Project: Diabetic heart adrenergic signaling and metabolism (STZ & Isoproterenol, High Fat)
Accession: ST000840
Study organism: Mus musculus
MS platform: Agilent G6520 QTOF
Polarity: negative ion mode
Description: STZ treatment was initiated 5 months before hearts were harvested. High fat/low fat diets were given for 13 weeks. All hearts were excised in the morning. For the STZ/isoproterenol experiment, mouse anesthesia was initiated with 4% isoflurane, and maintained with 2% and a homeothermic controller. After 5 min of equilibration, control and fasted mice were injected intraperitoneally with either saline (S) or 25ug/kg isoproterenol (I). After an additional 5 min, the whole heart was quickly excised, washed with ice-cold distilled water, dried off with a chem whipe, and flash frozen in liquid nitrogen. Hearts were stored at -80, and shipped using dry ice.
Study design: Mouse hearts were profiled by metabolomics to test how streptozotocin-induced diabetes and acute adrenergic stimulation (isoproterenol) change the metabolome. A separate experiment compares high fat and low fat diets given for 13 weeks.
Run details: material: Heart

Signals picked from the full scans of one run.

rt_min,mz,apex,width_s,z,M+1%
6.36,136.925,1.4e3,55,-,-
6.59,289.043,2.3e3,41,-,-
6.69,392.271,1.4e3,296,-,-
6.71,136.882,2.5e3,701,-,-
6.79,233.029,1.9e3,40,-,-
6.81,176.972,1.4e3,44,-,-
6.88,465.112,1.4e3,22,-,-
6.96,92.921,1.4e3,135,-,-
6.98,275.091,1.5e3,217,-,-
6.99,232.989,2.1e3,24,-,-
7.12,286.894,1.3e3,13,-,-
7.17,367.225,1.4e3,163,1,30
7.19,248.959,1.4e3,71,-,-
7.27,959.934,1.5e3,197,-,-
7.36,233.030,1.7e3,66,-,-
7.70,345.069,1.3e3,6,-,-
7.77,285.084,2.5e3,232,-,-
7.94,134.885,6.1e3,746,-,-
7.94,345.070,1.4e3,7,-,-
7.97,197.796,1.5e3,309,-,-
8.12,116.920,1.4e3,95,-,-
8.17,249.023,1.7e3,103,-,-
8.20,325.014,2.5e3,21,-,-
8.42,177.029,1.4e3,37,-,-
8.45,233.027,1.7e3,7,-,-
8.47,159.834,2.0e3,175,-,-
8.57,289.046,2.0e3,31,-,-
8.62,208.058,1.5e3,125,-,-
8.75,233.029,2.0e3,36,-,-
8.75,197.796,1.9e3,35,-,-
8.75,345.072,1.7e3,53,-,-
8.82,275.090,1.5e3,122,-,-
8.87,443.110,3.0e3,747,-,-
8.87,248.959,1.5e3,115,-,-
8.92,195.798,1.5e3,92,-,-
9.03,285.082,2.2e3,43,-,-
9.10,132.859,1.3e3,125,-,-
9.13,232.987,2.1e3,140,-,-
9.20,345.069,2.2e3,12,-,-
9.36,233.031,1.9e3,23,-,-
9.38,289.046,1.7e3,89,-,-
9.38,248.958,1.4e3,148,-,-
9.50,637.180,1.5e3,206,1,53
9.53,232.987,2.0e3,52,-,-
9.63,233.030,1.8e3,12,-,-
9.81,285.083,1.5e3,15,-,-
9.83,283.248,2.2e3,56,-,-
9.91,635.180,2.5e3,307,-,-
9.91,271.085,2.2e3,70,-,-
9.96,276.035,1.4e3,30,-,-
10.01,233.028,1.7e3,34,-,-
10.26,636.183,1.5e3,377,-,-
10.26,285.083,1.4e3,55,-,-
10.36,176.971,1.4e3,99,-,-
10.46,233.030,1.4e3,32,-,-
10.51,637.181,1.8e3,78,-,-
10.52,959.942,1.4e3,8,-,-
10.56,276.034,2.0e3,19,-,-
10.56,331.088,1.3e3,6,-,-
10.57,188.927,1.7e3,124,-,-
10.62,141.007,4.2e3,251,-,-
10.62,347.072,2.1e3,79,-,-
10.62,959.935,1.3e3,49,-,-
10.77,289.050,1.4e3,12,-,-
10.86,232.984,1.4e3,33,-,-
10.87,327.011,1.8e3,84,-,-
10.92,489.254,1.3e3,32,-,-
10.94,637.180,1.4e3,119,-,-
11.15,327.010,2.2e3,15,-,-
11.15,331.084,1.3e3,40,-,-
11.17,249.022,2.7e3,6,-,-
11.19,271.084,1.5e3,106,-,-
11.22,285.082,1.4e3,18,-,-
11.25,489.251,1.4e3,9,-,-
11.32,447.252,1.5e3,15,-,-
11.35,519.087,1.8e3,119,-,-
11.35,160.831,1.6e3,110,-,-
11.39,249.023,2.8e3,329,-,-
11.40,285.083,1.3e3,12,-,-
11.44,345.071,4.6e3,496,-,-
11.47,327.008,2.3e3,20,-,-
11.53,247.027,7.0e3,334,1,16
11.53,162.828,1.5e3,156,-,-
11.58,959.934,1.6e3,49,-,-
11.62,276.034,1.8e3,124,-,-
11.63,197.795,2.8e3,178,-,-
11.65,517.251,1.3e3,44,-,-
11.67,489.255,1.6e3,22,-,-
11.67,472.221,1.3e3,11,-,-
11.68,195.798,2.3e3,156,-,-
11.70,331.088,1.5e3,16,-,-
11.75,447.247,1.4e3,75,-,-
11.77,132.859,1.6e3,209,-,-
11.78,329.075,1.6e3,166,-,-
11.80,519.086,1.8e3,148,-,-
11.85,199.792,1.5e3,134,-,-
11.90,503.250,1.5e3,55,-,-
11.92,274.037,4.2e3,381,-,-
11.92,174.048,1.5e3,190,-,-
11.93,388.113,2.1e3,310,-,-
11.93,347.073,2.0e3,48,-,-
11.93,172.820,1.4e3,197,-,-
12.03,160.831,1.4e3,68,-,-
12.12,488.249,1.5e3,46,-,-
12.18,405.135,1.6e3,15,-,-
12.26,501.241,1.9e3,64,-,-
12.28,327.007,2.3e3,95,-,-
12.30,965.960,1.4e3,164,1,35
12.30,317.078,1.3e3,156,-,-
12.35,287.896,1.3e3,26,-,-
12.36,347.072,2.2e3,51,-,-
12.36,211.065,1.3e3,34,-,-
12.38,463.248,1.4e3,6,-,-
12.50,170.822,1.8e3,209,-,-
12.53,501.237,1.6e3,12,-,-
12.53,331.088,1.6e3,15,-,-
12.61,529.263,1.4e3,110,-,-
12.63,272.869,1.3e3,28,-,-
12.73,325.008,5.5e3,575,-,-
12.73,331.084,1.4e3,57,-,-
12.75,488.247,1.3e3,27,-,-
12.78,635.180,1.4e3,40,-,-
12.80,581.340,1.8e3,81,-,-
12.80,517.254,1.5e3,19,-,-
12.81,174.047,1.5e3,171,-,-
12.91,276.037,1.4e3,9,-,-
12.94,463.251,1.7e3,46,-,-
12.94,434.271,1.3e3,12,-,-
12.98,211.065,1.3e3,53,-,-
12.99,196.891,1.4e3,52,-,-
13.03,339.016,2.1e3,476,1,24
13.03,250.967,1.9e3,133,-,-
13.09,347.074,1.7e3,22,-,-
13.09,463.257,1.4e3,13,-,-
13.11,444.218,1.3e3,27,-,-
13.14,443.111,1.7e3,45,1,39
13.19,470.233,2.0e3,422,-,-
13.24,160.831,1.5e3,46,-,-
13.24,463.258,1.3e3,6,-,-
13.29,161.831,1.9e3,196,-,-
13.29,473.256,1.3e3,15,-,-
13.33,513.268,1.6e3,76,-,-
13.36,488.252,1.5e3,11,-,-
13.39,515.257,1.7e3,150,-,-
13.41,136.880,1.5e3,33,-,-
13.41,959.935,1.4e3,134,-,-
13.43,196.893,1.3e3,16,-,-
13.44,462.249,1.3e3,27,-,-
13.46,488.261,1.8e3,9,-,-
13.46,174.945,1.5e3,10,-,-
13.46,195.799,1.4e3,60,-,-
13.51,529.261,1.4e3,19,-,-
13.56,276.035,1.4e3,17,-,-
13.61,347.073,2.0e3,152,-,-
13.64,159.834,1.5e3,330,-,-
13.64,444.218,1.4e3,51,-,-
13.67,463.251,1.7e3,22,1,41
13.71,209.921,1.4e3,158,-,-
13.72,635.328,1.8e3,401,1,37
13.72,488.258,1.7e3,23,-,-
13.77,136.881,1.3e3,90,-,-
13.82,515.260,2.1e3,92,1,41
13.82,443.113,1.4e3,46,-,-
13.84,463.256,1.7e3,28,-,-
13.89,250.966,1.7e3,45,-,-
13.94,327.006,2.4e3,71,-,-
14.01,513.271,1.6e3,62,-,-
14.01,462.251,1.3e3,12,-,-
14.02,472.227,1.4e3,149,-,-
14.04,408.261,1.5e3,56,-,-
14.07,435.260,1.9e3,95,-,-
14.09,364.871,1.3e3,65,3,52
14.09,475.272,1.3e3,49,-,-
14.20,491.246,1.4e3,34,-,-
14.22,327.003,2.0e3,9,-,-
14.29,174.944,2.3e3,124,-,-
14.29,176.034,1.6e3,248,-,-
14.30,529.265,1.4e3,101,-,-
14.32,327.004,2.3e3,180,-,-
14.32,459.285,1.4e3,12,-,-
14.35,275.205,1.6e3,57,-,-
14.39,519.087,1.4e3,113,1,50
14.40,505.254,1.3e3,36,-,-
14.44,515.265,1.6e3,9,-,-
14.44,513.265,1.4e3,11,-,-
14.45,673.330,1.6e3,189,-,-
14.47,459.278,1.5e3,7,-,-
14.47,475.272,1.3e3,66,-,-
14.50,476.307,1.3e3,4,-,-
14.54,116.952,1.3e3,13,-,-
14.65,262.991,1.3e3,41,-,-
14.67,416.248,1.8e3,130,-,-
14.72,476.305,1.3e3,12,-,-
14.80,174.944,1.8e3,60,-,-
14.80,116.954,1.4e3,29,-,-
14.83,476.301,1.3e3,7,-,-
14.95,214.901,1.9e3,103,-,-
14.97,194.896,3.3e3,77,-,-
14.97,447.252,3.0e3,466,-,-
14.97,444.219,1.7e3,74,-,-
